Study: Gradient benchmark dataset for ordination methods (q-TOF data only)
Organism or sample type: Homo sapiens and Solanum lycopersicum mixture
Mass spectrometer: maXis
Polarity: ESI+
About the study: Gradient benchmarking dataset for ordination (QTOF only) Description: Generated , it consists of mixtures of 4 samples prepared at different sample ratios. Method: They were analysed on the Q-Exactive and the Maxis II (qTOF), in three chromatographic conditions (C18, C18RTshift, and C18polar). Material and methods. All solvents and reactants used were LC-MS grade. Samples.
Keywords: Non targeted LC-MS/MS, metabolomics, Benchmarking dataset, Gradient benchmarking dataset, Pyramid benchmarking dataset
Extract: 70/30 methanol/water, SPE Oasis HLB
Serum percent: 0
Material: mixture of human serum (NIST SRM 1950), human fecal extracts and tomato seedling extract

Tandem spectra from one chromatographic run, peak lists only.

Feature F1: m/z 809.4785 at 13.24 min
peak_mz = [99.0792,138.0523,180.1006,184.0735,186.0755,204.0874,238.2525,244.1262,256.2692,285.1258,303.1714,304.1711,313.2734,314.2783,336.2290,337.2448,357.2751,398.3247,399.3306,461.2006,462.1980,468.3506,501.3044,550.5208,586.2742,587.2846,630.4913,666.3892]
abundance = [5,10,43,100,8,17,10,7,8,7,36,12,21,12,10,5,9,9,6,5,7,8,11,5,10,5,7,8]

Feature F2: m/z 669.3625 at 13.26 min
peak_mz = [98.9855,123.0390,195.0938,227.1246,286.0271,287.0285,288.0235,306.2431,306.2796,307.2819,318.0494,320.0606,323.1469,336.3318,346.0817,347.0884,348.0848,364.0962,365.1059,366.0973,395.1664,407.1310,494.2740,622.0266,667.4548,669.3632]
abundance = [3,2,2,4,18,2,7,9,100,16,9,3,3,3,6,2,2,5,3,4,2,6,2,11,3,12]

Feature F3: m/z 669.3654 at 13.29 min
peak_mz = [149.1297,165.1185,195.1027,198.0523,209.1245,227.1277,236.2342,260.0347,275.0352,275.1986,286.0262,287.0213,288.0208,306.1673,306.2801,307.2817,318.0571,336.3222,346.0717,349.1987,364.0921,445.3071,496.4738,497.4773,622.0225,669.3752]
abundance = [5,5,6,5,7,6,8,6,5,6,31,7,12,6,100,24,19,8,7,5,14,5,22,11,9,9]

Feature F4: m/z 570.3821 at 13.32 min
peak_mz = [107.0836,121.1059,147.0646,182.0198,182.0498,183.0533,184.0453,194.0498,196.0663,197.0680,211.1008,235.0945,250.1127,251.1182,284.0563,284.2916,302.0675,312.3269,405.3208,502.3195,503.3261,504.3276,514.3182,515.3207,516.3223,568.4088,568.5685,570.3802]
abundance = [3,2,2,3,100,10,8,22,28,7,2,2,46,8,8,3,11,3,3,19,5,2,22,7,4,3,5,17]

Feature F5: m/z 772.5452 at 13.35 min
peak_mz = [128.0731,142.0873,179.1480,184.0736,203.1837,249.1582,313.2739,314.2780,320.2993,331.2203,357.2786,358.2769,359.2864,362.3044,363.1669,363.3089,364.3101,377.2932,380.3120,399.1980,407.3419,446.2321,460.2824,754.5767,769.4798,769.5300,770.5143,772.5466]
abundance = [3,15,2,13,2,2,21,5,2,3,6,8,3,100,2,27,3,2,3,2,3,2,4,3,2,3,2,7]

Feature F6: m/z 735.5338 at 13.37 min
peak_mz = [149.0952,151.0835,163.1148,184.0704,192.1514,201.1593,215.1395,254.1135,282.2820,342.2934,413.3391,414.3017,415.3008,433.2690,447.1219,592.3181,592.4308,593.4384,594.4296,609.4465,610.4405,611.4472,612.4614,717.5206,718.5200,719.5136,733.5071,735.5284]
abundance = [13,8,8,40,10,11,8,12,8,10,9,17,10,8,7,10,100,42,10,8,84,33,12,67,23,8,10,31]

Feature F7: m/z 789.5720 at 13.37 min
peak_mz = [115.0761,116.0825,133.1136,148.0064,184.0724,185.0810,229.1398,278.2224,313.2798,341.1583,371.1534,413.2622,608.4786,786.5294,786.5903,787.5474]
abundance = [4,5,4,6,64,9,4,4,6,5,4,17,5,5,4,100]

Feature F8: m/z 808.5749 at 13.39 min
peak_mz = [86.0968,125.0267,184.0731,185.0790,210.0865,217.0982,238.2493,239.2509,256.2644,271.2134,313.2718,336.2339,337.2401,351.2136,357.2771,381.3143,398.3250,399.3197,416.2143,496.2925,630.4931,648.5002,649.4943,740.5420,773.5928,774.6031,806.4609,808.5854]
abundance = [3,4,100,9,3,3,11,5,4,3,56,6,3,4,6,5,5,11,4,3,5,12,5,4,5,5,5,6]

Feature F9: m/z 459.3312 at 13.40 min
peak_mz = [93.0707,144.0814,165.0913,169.0859,195.0958,222.0780,223.0840,224.0926,225.1001,226.1054,237.1020,291.0736,292.0817,431.3384]
abundance = [6,21,6,5,7,7,16,100,15,6,13,8,5,7]

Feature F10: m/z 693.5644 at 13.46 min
peak_mz = [109.1005,179.1078,183.0913,193.0828,251.0764,262.2559,263.2581,266.2851,298.9522,308.2909,311.1302,311.2812,326.3033,357.2744,395.2587,414.2075,421.2200,522.5194,523.5049,523.5507,534.5345,552.5320,553.5375,554.5339,622.0301,691.5120]
abundance = [4,5,4,4,4,25,4,5,5,9,4,5,11,8,4,4,4,20,9,6,5,100,41,9,4,10]

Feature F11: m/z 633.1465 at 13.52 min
peak_mz = [119.0879,121.1028,215.1809,223.0644,224.0626,225.0581,227.0356,228.0463,285.0086,286.0149,287.0044,288.0079,299.0604,300.0638,301.0620,309.1654,355.0766,356.0716,357.0674,358.0753,359.0255,362.0286,538.5203,630.4844,631.3882,631.4273,631.4601,633.1527]
abundance = [3,3,3,4,5,9,6,4,6,6,4,3,5,6,5,3,5,8,17,6,4,5,5,3,3,3,4,100]

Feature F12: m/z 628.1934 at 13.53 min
peak_mz = [149.0448,167.0559,223.0646,224.0627,225.0434,226.0450,266.9984,281.0516,282.0536,285.0089,286.0125,287.0083,297.0819,299.0619,300.0622,301.0590,303.0214,341.0206,355.0696,356.0715,357.0686,359.0288,360.0341,371.1031,372.1075,373.0980,429.0858,430.0901]
abundance = [11,6,56,18,44,9,15,15,5,57,14,7,7,70,14,10,5,15,100,34,14,32,8,13,5,7,7,4]

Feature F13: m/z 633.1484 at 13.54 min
peak_mz = [167.0571,223.0630,224.0636,225.0451,226.0430,227.0385,266.9952,268.9955,283.0575,285.0090,286.0116,287.0082,288.0069,299.0629,300.0612,301.0594,302.0599,355.0687,356.0707,357.0677,358.0683,359.0321,359.0616,360.0289,361.0279,373.0963,431.0850,633.1485]
abundance = [1,5,3,7,2,3,2,1,1,6,4,4,2,6,5,6,1,6,7,11,5,3,2,2,4,2,1,100]

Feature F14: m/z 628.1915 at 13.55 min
peak_mz = [149.0430,167.0546,207.0308,223.0633,224.0647,225.0432,226.0462,266.9983,281.0516,285.0100,286.0109,287.0086,297.0830,299.0612,300.0612,301.0597,341.0173,342.0214,355.0695,356.0702,357.0671,358.0636,359.0280,360.0309,361.0264,371.0985,373.0844,429.0868]
abundance = [6,7,6,55,10,36,5,14,14,51,14,6,4,54,12,8,9,4,100,34,18,4,26,9,4,13,5,7]

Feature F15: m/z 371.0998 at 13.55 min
peak_mz = [133.0100,135.1185,147.1174,149.0459,161.1348,167.0569,168.0538,225.0451,250.9688,265.0196,266.9987,267.9975,268.9781,269.9785,270.9789,281.0518,282.0476,283.0324,284.0335,285.0094,286.0120,287.0088,299.0615,300.0594,301.0631,303.0201,339.0318,355.0658]
abundance = [4,2,8,6,4,9,2,3,5,4,45,14,32,5,3,12,5,17,4,100,29,11,33,9,4,5,2,4]

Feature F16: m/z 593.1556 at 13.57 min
peak_mz = [142.9383,147.0659,149.0453,167.0556,221.0844,222.0855,225.0404,239.0959,240.0937,241.0963,266.9994,268.9883,281.0515,285.0094,286.0084,287.0051,299.0627,300.0610,301.0581,303.0158,344.9822,355.0706,356.0701,357.0733,400.9855,402.9722,418.9958,591.4529]
abundance = [21,6,17,19,17,7,8,55,12,6,22,7,16,100,28,10,48,18,6,5,7,80,33,12,10,5,16,5]

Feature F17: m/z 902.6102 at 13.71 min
peak_mz = [149.0967,189.1341,193.0818,201.1594,227.1526,236.0996,295.2384,297.2574,302.1336,321.2539,322.2739,339.2688,357.2731,358.2928,490.2932,492.2173,492.3122,493.2683,493.3125,494.3148,510.3201,529.3492,848.5803,866.5958,867.5936,884.6013,902.6075]
abundance = [3,2,2,3,3,4,3,2,5,2,3,19,10,5,7,3,100,4,35,5,6,2,7,6,4,3,4]

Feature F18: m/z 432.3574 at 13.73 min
peak_mz = [95.0852,123.1157,135.0802,136.0856,137.0591,150.0667,151.0742,152.0813,163.0770,163.1078,164.0836,165.0890,173.0962,175.0760,176.0804,177.0886,177.1273,189.0910,190.0988,191.1066,192.1100,193.0885,193.1142,203.1059,205.1211,217.1217,231.1377,295.2983]
abundance = [2,2,5,2,2,2,31,11,2,3,28,6,4,3,2,7,2,18,2,100,14,1,2,6,4,2,2,3]

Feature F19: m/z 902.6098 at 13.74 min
peak_mz = [161.1304,201.1606,215.1788,236.0911,243.1734,243.2141,295.2411,321.2584,322.2616,339.2672,340.2720,357.2781,358.2796,382.2017,474.2996,490.2959,492.3102,493.3126,494.3156,510.3206,511.3206,848.5822,849.5760,866.5950,867.5894,884.6036,885.6041,902.6168]
abundance = [1,1,2,3,1,1,1,5,2,14,4,8,3,2,1,2,100,31,6,4,1,3,2,4,1,4,2,4]

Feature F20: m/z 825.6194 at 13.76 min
peak_mz = [97.0622,146.0927,149.1321,175.1417,189.1619,201.1692,227.1804,233.1745,241.1912,242.1964,255.1200,271.2048,277.2237,279.2448,325.2090,357.2799,358.2863,369.1094,379.2976,395.2922,397.2473,397.3115,398.3130,399.3199,415.3192,706.2327,771.6009,823.5596]
abundance = [3,3,4,3,4,3,6,3,3,4,3,4,3,3,3,18,6,3,9,3,4,100,38,6,3,4,4,3]

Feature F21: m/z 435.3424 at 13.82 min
peak_mz = [91.0492,108.0852,112.1219,135.0799,139.0761,150.0617,151.0759,152.0812,163.0745,164.0847,165.0855,172.0280,173.0163,173.1002,176.0862,177.0930,187.0765,189.0957,190.0968,191.1055,192.1084,193.1116,203.1049,204.1100,205.1235]
abundance = [3,4,3,6,3,3,43,12,3,19,5,3,4,4,5,4,4,11,6,100,26,7,8,4,9]

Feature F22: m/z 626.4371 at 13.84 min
peak_mz = [247.9365,269.9369,331.9538,344.1487,351.9657,353.9521,370.3490,393.9805,416.9647,456.9989,457.9967,475.9993,476.9969,477.9800,478.9946,479.9832,540.0110,541.0063,542.0090,558.0168,559.0266,560.0258,608.4291,609.4258,622.0286,623.0315,624.0341,626.4410]
abundance = [2,2,2,2,2,2,2,2,2,3,2,2,3,2,4,2,4,10,5,2,5,2,7,3,4,100,30,4]

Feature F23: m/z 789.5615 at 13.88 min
peak_mz = [184.0743,357.2802,358.2849,367.1752,397.2699,398.2780,415.2801,416.2780,787.5493,789.5640]
abundance = [6,1,2,1,4,1,6,1,1,100]

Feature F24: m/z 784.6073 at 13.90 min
peak_mz = [135.1166,149.1387,184.0735,185.0767,195.1416,196.1407,201.1637,203.1493,207.1468,215.1827,221.1525,229.1573,229.1928,312.2906,339.2726,340.2806,357.2782,358.2197,358.2855,359.2773,362.3053,375.2992,376.2635,376.2982,713.5530,731.5507,749.5668,781.5406]
abundance = [1,2,65,5,4,1,2,2,1,1,2,2,1,1,6,2,100,1,24,2,2,3,1,2,4,2,1,2]

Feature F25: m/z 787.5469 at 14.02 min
peak_mz = [148.0041,175.1493,184.0736,185.0765,193.0937,357.2802,363.3028,397.2685,413.2739,415.2784,488.2213,502.2452,503.2693,619.5065,742.8358,784.1588,785.1523,785.5026,785.5558,787.5508]
abundance = [3,3,100,14,3,16,4,8,5,5,7,7,3,3,3,5,5,11,4,63]

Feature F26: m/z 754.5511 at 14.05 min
peak_mz = [105.0727,113.0626,117.0877,123.1162,145.0996,161.1308,175.1402,177.1393,179.0691,181.0830,184.0734,205.1199,233.1798,237.1116,273.2293,299.2410,313.2605,314.2739,323.2511,342.2805,343.2797,344.2889,349.2459,437.1362,454.2868,566.0037,751.5365,754.5568]
abundance = [5,5,5,5,4,5,5,6,6,5,100,7,4,9,4,5,7,5,5,19,4,6,6,7,7,5,5,68]

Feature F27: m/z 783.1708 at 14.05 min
peak_mz = [111.0775,126.0262,146.9834,165.0930,167.0552,184.0730,185.0739,208.0616,215.1799,223.0560,245.1464,287.0098,323.1503,335.2077,339.2769,355.0763,357.0698,357.2813,358.0771,464.2823,465.2807,466.2653,468.2924,657.4600,701.4146,781.4998,781.5599,783.1644]
abundance = [3,3,3,4,3,100,4,3,3,3,3,3,3,3,4,3,5,15,3,18,4,3,3,4,3,3,4,34]

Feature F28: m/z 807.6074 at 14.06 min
peak_mz = [184.0736,185.0765,187.1479,196.9390,201.1630,217.1987,225.1738,235.1755,243.2120,275.2001,289.2193,339.2662,342.2769,357.2790,358.2824,397.3058,398.3097,486.2687,550.5259,552.5403,753.5801,804.5413,805.4949,805.5294,805.6215]
abundance = [100,8,4,4,5,7,4,4,4,9,4,6,11,27,13,13,5,12,4,5,9,4,5,7,5]

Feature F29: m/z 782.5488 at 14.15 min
peak_mz = [121.1004,125.0029,133.0992,135.1182,137.0560,146.9818,161.1322,177.1222,184.0743,185.0738,187.1480,208.0666,215.1749,243.2138,288.1241,321.2437,339.2703,356.1869,368.1653,462.2670,464.2272,464.2803,465.2824,466.2715,485.3617,597.4869,721.4814,780.5565]
abundance = [4,4,3,3,3,8,5,4,100,4,4,4,6,3,5,5,12,5,4,5,5,49,21,5,6,4,4,4]

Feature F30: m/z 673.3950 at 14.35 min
peak_mz = [115.0766,121.1035,145.0981,184.0695,195.0044,195.1362,208.0584,215.1434,227.1830,242.8444,264.2385,288.0473,290.0383,308.2437,308.2949,309.2958,310.2956,316.0756,334.0881,336.0811,337.2496,358.2844,641.3699,642.3716,643.3893,670.5059,671.4865,671.5248]
abundance = [3,4,5,18,10,4,4,3,4,4,4,6,4,8,100,27,5,7,13,7,5,6,14,5,5,5,6,7]

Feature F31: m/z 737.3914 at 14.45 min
peak_mz = [103.0595,109.1040,137.1361,151.0383,173.1403,233.1771,277.1568,279.1581,286.0294,288.0232,306.2823,318.0555,320.0511,337.2619,342.2184,342.2800,343.2824,346.0833,453.2521,539.2786,705.3619,706.3775,707.3679,735.5222,735.5793]
abundance = [4,4,5,4,4,4,4,4,16,6,18,11,4,3,4,100,32,13,4,4,33,15,8,6,11]

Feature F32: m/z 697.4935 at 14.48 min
peak_mz = [95.0827,107.0883,109.1020,135.1160,137.0569,195.0091,203.1795,252.2672,264.1878,264.2684,265.2718,281.2265,282.2760,307.1465,319.2169,320.2344,401.2661,402.2775,403.2789,417.2576,502.5027,520.5051,522.5159,524.4821,524.5206,573.4807,596.4755,695.5245]
abundance = [3,4,4,3,4,3,3,10,3,100,7,4,11,2,5,2,34,5,4,3,5,15,3,2,4,2,2,9]

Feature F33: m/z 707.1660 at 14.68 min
peak_mz = [134.9791,142.9342,224.0675,225.0516,227.0526,277.1295,287.0020,299.0650,301.0580,321.2723,355.0710,356.0729,357.0682,359.0382,361.0287,454.2975,495.2625,496.2652,534.5181,551.3281,552.3337,595.4666,596.4894,607.3817,608.3925,648.4348,663.4447,707.1707]
abundance = [13,8,19,6,7,7,10,8,8,7,17,14,12,7,9,8,14,9,9,19,10,8,7,9,7,8,10,100]

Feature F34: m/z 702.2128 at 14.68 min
peak_mz = [149.0448,167.0525,223.0635,224.0686,225.0437,267.0002,281.0519,282.0472,285.0095,286.0111,297.0787,299.0625,300.0645,301.0602,341.0173,342.0168,355.0148,355.0688,356.0710,357.0714,359.0280,360.0316,361.0396,371.1000,372.1006,373.0836,429.0905,430.0880]
abundance = [8,12,57,7,33,6,15,9,55,15,18,76,12,6,15,10,6,100,39,23,50,21,6,22,6,5,24,9]

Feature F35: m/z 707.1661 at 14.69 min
peak_mz = [223.0644,224.0644,225.0466,226.0460,227.0376,281.0503,285.0107,287.0084,299.0583,300.0606,301.0602,302.0621,343.0150,355.0712,356.0689,357.0662,358.0681,359.0270,359.0675,360.0322,361.0297,371.1067,372.1024,373.1031,430.0916,431.0857,551.3336,707.1677]
abundance = [5,2,3,2,2,2,4,4,4,3,5,2,3,7,7,11,4,4,2,3,4,1,2,3,1,2,1,100]

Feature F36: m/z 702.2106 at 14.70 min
peak_mz = [149.0444,167.0548,223.0639,224.0637,225.0428,266.9996,281.0510,282.0510,285.0108,286.0096,297.0806,299.0624,300.0625,301.0621,341.0172,355.0687,356.0688,357.0691,359.0289,360.0275,361.0260,371.1006,372.1016,373.0875,429.0889,430.0882,431.0851,445.1210]
abundance = [7,12,44,9,25,8,13,5,40,8,9,53,16,7,11,100,31,15,46,17,8,20,6,7,22,9,5,6]

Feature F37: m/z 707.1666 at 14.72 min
peak_mz = [167.0563,223.0637,224.0628,225.0435,227.0410,281.0469,283.0481,285.0106,286.0107,287.0069,299.0627,300.0635,301.0594,341.0176,343.0163,355.0703,356.0700,357.0676,358.0671,359.0289,360.0320,361.0267,362.0264,372.1013,373.0957,430.0874,431.0899,707.1683]
abundance = [1,6,3,4,2,1,2,4,3,3,6,3,4,1,1,7,7,10,3,3,2,5,1,1,2,1,2,100]

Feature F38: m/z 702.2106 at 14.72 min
peak_mz = [149.0444,167.0552,207.0328,223.0635,224.0648,225.0429,267.0001,281.0497,285.0091,286.0106,297.0831,299.0618,300.0618,301.0603,341.0175,355.0698,356.0709,357.0677,359.0276,360.0282,361.0265,371.1016,372.1027,373.0827,429.0890,430.0883,431.0882,445.1201]
abundance = [8,9,5,49,9,26,8,15,38,8,7,55,13,7,14,100,31,16,46,15,8,17,7,6,21,7,5,5]

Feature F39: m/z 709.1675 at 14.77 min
peak_mz = [93.0684,109.1055,134.9797,137.1341,149.1297,195.1009,263.2318,301.0550,337.2670,342.0061,356.0731,357.0669,358.0680,359.0619,375.0896,431.2375,495.2599,496.2608,551.3301,552.3294,597.4810,599.4972,600.5056,607.3975,608.3948,663.4495,707.1698,709.1686]
abundance = [1,1,1,2,1,1,2,2,2,2,1,3,2,1,1,2,2,2,4,2,2,11,3,3,1,2,100,59]

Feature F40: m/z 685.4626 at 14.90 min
peak_mz = [96.0941,109.1000,113.0622,123.0415,134.9804,135.1170,137.0963,169.0269,187.1445,195.0013,195.1020,199.0721,209.1363,225.0745,239.2344,309.2552,313.2831,355.2584,359.0235,573.4914,575.5081,576.5078,645.3671,655.4570,656.4659,682.4956,683.4933,683.5369]
abundance = [44,59,52,57,41,61,62,88,52,69,46,40,44,57,45,91,73,68,47,81,99,81,59,100,62,55,61,53]

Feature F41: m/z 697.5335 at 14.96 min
peak_mz = [149.0032,165.0546,177.0928,187.0769,195.0041,201.1622,219.1721,237.1093,265.1154,297.2538,303.1779,313.2793,321.2399,323.2565,324.2536,324.2830,397.2706,401.2612,413.1469,414.3072,415.2424,423.2022,425.1952,535.2869,618.3628,639.4788,695.5151,697.5314]
abundance = [4,5,3,3,4,5,4,4,5,3,5,4,7,33,5,3,25,20,4,6,8,5,3,3,4,4,38,100]

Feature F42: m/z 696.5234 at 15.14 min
peak_mz = [109.1037,133.1052,147.1140,149.0906,183.1064,228.1474,243.1799,319.2251,320.2306,321.2414,322.2415,323.1469,384.1568,397.2611,414.3001,415.2973,417.2641,430.2834,522.4853,617.4809,693.5110,694.4391,694.5234,696.5170]
abundance = [8,9,8,8,8,8,9,10,11,100,30,9,9,9,21,15,14,8,10,9,16,9,24,64]

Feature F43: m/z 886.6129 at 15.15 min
peak_mz = [83.0864,108.0886,135.1175,163.1484,215.1822,221.1549,236.0872,247.1792,297.2561,339.2584,341.2817,342.2895,355.2033,357.2799,492.3154,494.3260,495.3255,496.3274,662.4553,685.4456,723.5386,850.5888,883.6114,886.6031]
abundance = [4,3,6,4,6,6,5,3,4,4,19,9,4,16,13,100,39,4,6,5,5,5,6,13]

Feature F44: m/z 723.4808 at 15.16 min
peak_mz = [273.1842,429.2398,439.2136,495.2639,496.2679,551.3267,552.3331,553.3358,595.4642,607.3923,608.3903,609.4119,662.4304,663.4526,664.4642,665.4684,685.3285,685.4363,686.4419]
abundance = [1,1,3,14,6,17,8,2,3,11,4,2,2,8,3,1,2,100,17]

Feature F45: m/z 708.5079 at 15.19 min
peak_mz = [109.0976,134.9830,169.0282,263.2338,337.2716,383.1418,439.2021,440.2094,495.2646,496.2695,497.2667,551.3279,552.3314,553.3336,573.4814,574.4839,595.4697,596.4747,597.4787,598.4888,599.5035,600.5078,607.3928,608.3932,609.3965,663.4566,664.4556,665.4545]
abundance = [3,7,4,11,6,7,22,6,100,32,5,99,43,10,8,6,16,11,6,3,24,6,82,32,12,51,22,5]

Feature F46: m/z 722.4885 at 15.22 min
peak_mz = [383.1434,439.2041,440.2008,495.1878,495.2669,496.2706,497.2715,551.3290,552.3325,553.3351,595.4720,607.3914,608.3949,609.3976,663.4547,664.4569,665.4673,685.2905,685.4360,686.4329]
abundance = [2,9,2,2,52,16,2,54,18,2,2,44,14,2,21,9,2,1,100,3]

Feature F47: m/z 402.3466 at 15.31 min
peak_mz = [109.0658,121.0631,123.0415,125.0562,136.0504,137.0592,138.0678,147.1187,149.0608,150.0668,151.0766,163.0750,177.0908,178.0913,191.1021,191.1428,192.1116,222.0166,262.0530,264.0197,264.0439,271.1105,278.0800,280.0820,352.6761,353.1853,353.6750,402.3500]
abundance = [5,4,3,3,31,100,26,7,6,17,5,11,91,6,5,9,5,4,11,6,8,5,13,8,8,4,5,30]

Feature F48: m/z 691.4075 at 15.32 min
peak_mz = [137.0934,181.1570,247.1304,327.2226,357.2838,358.2795,577.5223,620.4297,687.4432,688.4471,688.9340,689.3960,689.4374,689.5277]
abundance = [7,7,5,6,18,9,6,7,44,100,6,8,19,8]

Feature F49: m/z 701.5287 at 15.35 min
peak_mz = [123.1150,125.0203,299.2383,301.2569,323.2567,324.2593,341.2386,401.2654,402.2699,403.2718,417.2610,439.1985,495.2637,496.2685,551.3287,599.4999,600.5166,607.3940,641.5093,698.4451,698.5400,699.4434,699.5444,701.5319]
abundance = [1,4,2,2,8,2,1,100,16,4,2,1,2,1,3,2,1,1,1,1,12,1,5,68]

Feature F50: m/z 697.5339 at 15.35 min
peak_mz = [95.0872,113.0624,121.0973,125.0213,135.1173,181.1188,183.1368,197.0863,209.1355,215.1845,219.2074,245.2247,301.2526,302.2553,313.1370,319.2686,323.2512,324.2661,357.2798,397.2706,399.2566,401.2659,417.2652,439.2033,528.2528,599.5046,607.3889,697.5320]
abundance = [4,4,4,3,3,3,4,2,3,3,5,3,12,3,2,3,17,4,5,5,3,60,4,2,2,4,3,100]

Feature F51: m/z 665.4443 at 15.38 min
peak_mz = [327.0794,363.1717,383.1399,384.1420,439.2022,440.2068,441.2090,495.2652,496.2685,497.2716,551.3279,552.3305,553.3351,607.3900,608.3934,609.3984,663.4515]
abundance = [2,1,10,2,38,11,2,100,33,7,58,22,5,26,11,2,7]
